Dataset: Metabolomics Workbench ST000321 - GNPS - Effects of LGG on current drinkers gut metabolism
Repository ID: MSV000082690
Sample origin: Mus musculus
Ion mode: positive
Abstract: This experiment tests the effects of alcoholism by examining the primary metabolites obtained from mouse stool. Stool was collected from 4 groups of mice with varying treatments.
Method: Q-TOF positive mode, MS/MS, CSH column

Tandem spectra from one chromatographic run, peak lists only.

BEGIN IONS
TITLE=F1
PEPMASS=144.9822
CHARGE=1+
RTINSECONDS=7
62.9292 100
103.9557 43
100.0743 20
62.9532 12
84.9589 11
104.9515 8
100.1081 4
104.0115 4
END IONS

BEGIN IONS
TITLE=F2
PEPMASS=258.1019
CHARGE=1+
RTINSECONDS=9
106.0653 100
90.0459 32
186.0491 32
133.0145 22
185.9925 16
171.9761 13
93.0609 11
194.0433 10
73.0674 10
236.9230 8
73.0914 5
250.9771 4
62.0899 4
106.1191 4
202.7915 4
78.0628 3
128.1451 3
248.8566 3
103.9921 3
END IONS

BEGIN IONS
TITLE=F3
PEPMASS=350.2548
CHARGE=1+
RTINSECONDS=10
115.0967 100
87.0611 26
305.0168 26
115.0635 9
89.0398 8
323.0699 7
300.8528 6
322.8068 6
116.0268 6
274.7423 5
56.0504 4
55.9757 4
162.1994 4
181.2355 4
316.3379 3
END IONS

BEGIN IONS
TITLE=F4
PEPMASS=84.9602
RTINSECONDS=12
40.9697 100
56.9417 12
47.8526 10
50.7206 6
81.8577 6
41.0163 5
73.6897 5
END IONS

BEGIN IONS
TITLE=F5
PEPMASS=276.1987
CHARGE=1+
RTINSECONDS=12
87.0633 100
171.1196 41
89.0400 9
204.2233 7
205.7776 6
115.0835 5
190.1104 5
245.2636 4
254.3054 4
268.9557 4
120.9285 4
40.0401 4
188.9643 4
254.9994 4
97.8552 4
224.9155 4
162.1046 4
END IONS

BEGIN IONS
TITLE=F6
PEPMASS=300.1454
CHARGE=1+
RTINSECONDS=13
106.0638 100
300.1485 86
70.0406 19
147.0293 18
282.1281 16
93.0544 12
165.0351 11
252.0940 11
298.0181 10
106.1090 8
41.0413 7
208.0503 7
80.0504 6
149.0875 5
189.0348 5
283.2159 5
236.1010 5
70.0700 3
END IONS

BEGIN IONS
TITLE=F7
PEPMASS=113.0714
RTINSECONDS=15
69.0405 100
47.9018 12
103.9647 11
END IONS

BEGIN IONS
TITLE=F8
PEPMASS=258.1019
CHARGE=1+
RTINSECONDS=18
106.0640 100
240.0838 80
55.0520 53
133.0085 40
186.0575 16
133.0418 13
106.0947 13
186.1089 12
93.0668 11
215.7927 7
249.9368 7
207.0321 7
55.0833 6
END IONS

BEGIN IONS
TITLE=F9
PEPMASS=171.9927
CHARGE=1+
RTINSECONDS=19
62.9307 100
130.9663 43
62.9510 29
83.0622 21
72.0889 19
131.0121 7
99.9342 5
131.8851 5
65.9790 4
131.0752 3
END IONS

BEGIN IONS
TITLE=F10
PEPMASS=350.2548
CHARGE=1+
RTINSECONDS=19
115.0915 100
171.1143 27
56.0489 21
115.0614 19
89.0440 16
115.1269 11
86.0573 10
117.0671 6
197.0556 6
271.9124 6
224.2356 5
213.7807 5
134.8438 5
52.9411 4
282.6904 4
49.0130 4
128.0613 4
END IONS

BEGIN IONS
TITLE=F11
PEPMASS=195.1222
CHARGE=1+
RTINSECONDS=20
116.9651 100
45.0353 79
136.0874 20
56.0461 20
88.9570 11
179.1674 11
95.0607 9
117.0156 8
136.0466 8
179.1922 8
45.0714 7
128.0774 6
40.0074 6
96.0787 5
117.0375 5
END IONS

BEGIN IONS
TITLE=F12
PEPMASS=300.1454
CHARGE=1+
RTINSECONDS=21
106.0639 100
282.1250 34
45.0344 22
208.0563 14
93.0708 9
163.0188 8
45.0514 7
108.0755 6
165.0308 5
53.9043 4
265.2104 4
121.0113 3
108.1119 3
END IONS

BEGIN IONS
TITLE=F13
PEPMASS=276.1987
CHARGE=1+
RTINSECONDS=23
58.0640 100
171.1226 33
87.0606 25
143.0855 20
190.9681 20
205.0672 13
59.0300 13
164.9765 7
177.8114 6
108.0756 6
184.1634 5
116.9680 5
237.2792 5
111.8461 5
END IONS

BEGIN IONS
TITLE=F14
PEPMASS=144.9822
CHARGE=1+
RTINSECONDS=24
103.9541 100
62.9290 85
43.0561 61
94.0544 18
103.9912 18
62.9713 13
END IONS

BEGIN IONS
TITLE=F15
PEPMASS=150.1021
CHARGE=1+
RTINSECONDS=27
92.0501 100
68.0521 28
133.0759 21
70.0333 7
END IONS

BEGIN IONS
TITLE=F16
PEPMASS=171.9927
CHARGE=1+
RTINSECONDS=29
55.0577 100
130.9652 100
62.9276 81
123.8325 12
128.0741 10
131.0682 9
68.0809 9
57.0207 9
115.0207 9
125.9508 8
140.1647 8
127.1379 8
END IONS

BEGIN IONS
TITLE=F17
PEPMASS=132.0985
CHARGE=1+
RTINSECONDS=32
58.0643 100
44.0497 46
59.0747 42
62.9288 34
43.0573 23
END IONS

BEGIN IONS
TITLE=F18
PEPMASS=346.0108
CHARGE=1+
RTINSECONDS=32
112.1005 100
199.0116 68
171.0254 57
168.0360 55
197.9985 46
112.9890 34
156.9801 30
129.9951 29
127.0088 29
338.9910 28
212.0446 27
230.0014 25
58.0659 23
286.1080 22
258.0180 21
95.0819 21
139.9954 20
328.1543 19
84.9582 18
116.9842 17
266.1301 17
183.0894 17
233.1181 16
98.9812 16
140.9899 14
199.0932 12
206.1323 12
83.9451 11
168.0821 11
200.7728 11
157.0146 11
174.1144 10
316.3178 9
182.9101 9
285.2764 8
240.1278 8
END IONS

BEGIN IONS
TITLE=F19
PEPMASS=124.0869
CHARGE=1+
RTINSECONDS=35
83.0586 100
124.0844 98
80.0471 90
112.1132 45
42.0371 26
42.0078 26
80.0700 26
70.1005 26
END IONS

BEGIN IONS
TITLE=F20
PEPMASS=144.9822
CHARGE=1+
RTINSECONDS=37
62.9291 100
101.8728 22
42.0364 20
103.9645 13
62.9725 10
118.0664 8
136.1611 6
END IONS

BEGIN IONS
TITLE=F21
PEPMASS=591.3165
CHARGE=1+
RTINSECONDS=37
343.1653 100
591.3233 80
343.2580 24
184.0717 15
467.2592 15
373.2104 14
466.2315 11
343.3071 10
343.0538 9
530.2880 8
177.1122 8
195.0300 7
477.0175 5
344.0433 5
498.2284 5
240.0306 5
414.7304 5
579.9760 5
448.0450 5
184.1067 4
434.2916 4
115.1255 4
392.0083 4
510.7294 4
219.2660 4
558.2811 4
END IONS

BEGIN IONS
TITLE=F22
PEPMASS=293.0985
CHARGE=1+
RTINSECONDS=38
132.0645 100
86.0610 28
74.0597 27
88.0376 24
56.0498 14
60.0423 12
160.0635 11
99.0786 9
104.0703 9
114.0587 9
175.0814 5
107.0464 3
END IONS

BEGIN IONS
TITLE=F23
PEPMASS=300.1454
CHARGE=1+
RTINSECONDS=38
300.1448 100
106.0667 40
93.0538 11
282.1369 8
267.1143 8
44.0467 7
165.0363 6
236.0859 5
242.0543 4
109.0573 4
107.0949 4
107.0683 4
121.0283 4
240.0949 3
242.0898 3
163.0317 3
45.0437 3
89.0613 2
274.1530 2
165.0709 2
175.9317 2
91.0514 2
119.8688 2
150.0359 2
243.8537 2
93.0950 2
198.0973 2
153.0138 2
291.2247 2
107.8963 2
END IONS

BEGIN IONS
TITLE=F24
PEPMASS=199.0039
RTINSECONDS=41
130.9643 100
62.9289 16
91.0553 14
58.0626 9
67.0572 5
117.0653 5
59.0583 4
END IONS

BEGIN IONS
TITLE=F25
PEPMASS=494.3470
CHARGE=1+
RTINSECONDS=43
494.3456 100
333.2421 36
85.0298 33
97.0617 16
148.0560 12
115.0717 12
195.1221 11
95.0502 11
431.4539 10
179.0626 9
436.1780 9
201.0821 8
476.1570 8
107.0804 7
232.1324 7
317.9180 7
261.0530 7
435.2719 6
429.6595 6
104.1055 5
155.1311 5
433.7291 5
232.2708 5
481.1457 5
356.1875 5
477.3607 5
40.0508 5
379.6750 5
351.4008 4
421.8962 4
END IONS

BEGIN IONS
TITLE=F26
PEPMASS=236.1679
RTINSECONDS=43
153.8624 100
177.0982 71
130.0309 61
87.0661 55
116.9637 49
86.0929 39
127.9828 34
130.0630 34
121.0827 31
194.0654 30
124.0751 22
151.9565 14
194.0911 14
148.0730 13
40.0181 13
82.9838 13
105.0714 13
147.9238 13
210.7923 12
148.9545 11
END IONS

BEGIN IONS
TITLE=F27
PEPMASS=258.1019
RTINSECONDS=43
106.0636 100
258.1011 30
45.0359 27
186.0611 24
59.0586 18
107.0853 16
216.1048 15
55.0556 11
106.0982 10
194.0514 9
227.1287 8
142.9375 8
187.1416 6
80.9768 5
113.1126 4
227.1928 4
187.1620 4
202.2332 4
195.7834 4
232.8139 4
152.9139 4
194.0814 3
168.0746 3
131.0839 3
76.8991 3
249.3011 3
END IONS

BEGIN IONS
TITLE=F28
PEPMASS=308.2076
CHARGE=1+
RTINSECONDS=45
73.0485 100
115.0914 81
59.0600 41
147.0435 39
219.1667 22
129.0726 12
69.0420 11
272.1744 10
147.0786 9
199.9207 8
129.1032 8
219.2077 7
111.9795 6
115.1495 6
232.1485 5
260.8906 5
208.2073 5
126.1358 5
END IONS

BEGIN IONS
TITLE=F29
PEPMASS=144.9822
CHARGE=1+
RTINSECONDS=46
62.9299 100
103.9543 51
103.9788 9
62.9857 8
60.0575 8
72.9665 7
86.9551 4
122.8629 4
END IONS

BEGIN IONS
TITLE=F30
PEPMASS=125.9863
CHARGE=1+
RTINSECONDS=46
40.9714 100
68.0306 32
43.0307 18
84.9643 11
84.0566 7
68.0674 7
69.0799 6
41.0047 5
81.9254 5
END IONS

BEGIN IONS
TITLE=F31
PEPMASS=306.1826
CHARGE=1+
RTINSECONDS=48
151.0724 100
150.0649 49
191.1050 21
174.1029 18
122.0642 11
93.0661 8
175.0722 7
111.0871 6
126.1000 6
119.0850 6
200.1186 5
138.1019 5
150.1181 5
163.0723 4
162.0898 4
106.0741 4
162.0603 4
151.1787 3
255.2101 3
174.1453 3
END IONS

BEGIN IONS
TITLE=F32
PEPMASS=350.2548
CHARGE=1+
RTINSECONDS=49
87.0629 100
115.0934 82
143.0901 43
171.1196 40
103.0549 17
117.0716 17
227.2077 14
88.0624 11
115.1413 9
114.8533 7
230.1445 6
115.0510 6
59.0284 6
68.0524 5
87.1208 5
247.0589 5
222.1356 4
230.2621 4
291.7344 4
288.1942 4
332.8008 3
104.0588 3
282.8398 3
END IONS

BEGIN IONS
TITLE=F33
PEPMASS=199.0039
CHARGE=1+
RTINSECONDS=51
130.9672 100
62.9280 48
153.0683 21
128.0397 17
62.9448 11
131.0192 9
92.0573 6
113.9390 4
86.9388 4
126.0797 4
92.0899 3
128.0794 3
END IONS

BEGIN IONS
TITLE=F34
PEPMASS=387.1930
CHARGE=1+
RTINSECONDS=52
175.0150 100
331.1279 46
71.0496 25
83.0500 21
275.0638 20
57.0688 11
185.1308 6
227.0434 5
231.0768 3
55.0574 3
END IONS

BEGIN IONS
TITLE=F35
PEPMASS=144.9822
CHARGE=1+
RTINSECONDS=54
62.9286 100
103.9568 29
97.0149 13
62.9667 10
62.9900 10
129.0377 9
129.0644 7
78.9478 5
99.8768 4
END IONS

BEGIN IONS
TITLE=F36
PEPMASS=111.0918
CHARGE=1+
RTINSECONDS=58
95.0620 100
56.0495 87
81.0435 27
88.8884 22
56.0745 22
98.0485 19
78.0013 17
44.9623 16
END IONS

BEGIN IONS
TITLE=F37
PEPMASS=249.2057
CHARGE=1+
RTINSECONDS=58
59.0501 100
86.0953 34
117.0648 33
156.0901 19
172.1428 18
117.8781 16
235.7682 13
224.0462 13
192.0482 7
189.1458 6
208.1434 6
END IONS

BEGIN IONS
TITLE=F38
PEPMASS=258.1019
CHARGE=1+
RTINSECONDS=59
106.0639 100
93.0561 76
86.0619 32
133.0211 22
59.0594 22
186.0560 20
168.0474 20
172.0100 11
208.7959 9
57.0700 9
93.1000 8
222.0704 7
93.1183 7
219.1288 5
171.9714 5
216.1228 5
106.0092 5
172.0449 4
86.1210 4
80.0231 4
55.0517 4
122.9328 4
END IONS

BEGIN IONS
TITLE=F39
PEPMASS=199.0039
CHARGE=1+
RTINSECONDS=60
130.9660 100
62.9294 43
77.0426 13
103.9588 10
131.0176 5
69.0712 4
55.0603 4
105.0430 4
131.0707 4
181.0654 4
154.8138 3
END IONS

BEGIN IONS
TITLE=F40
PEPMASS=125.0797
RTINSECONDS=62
42.0337 100
107.8962 9
81.0489 8
71.9813 7
63.9331 6
END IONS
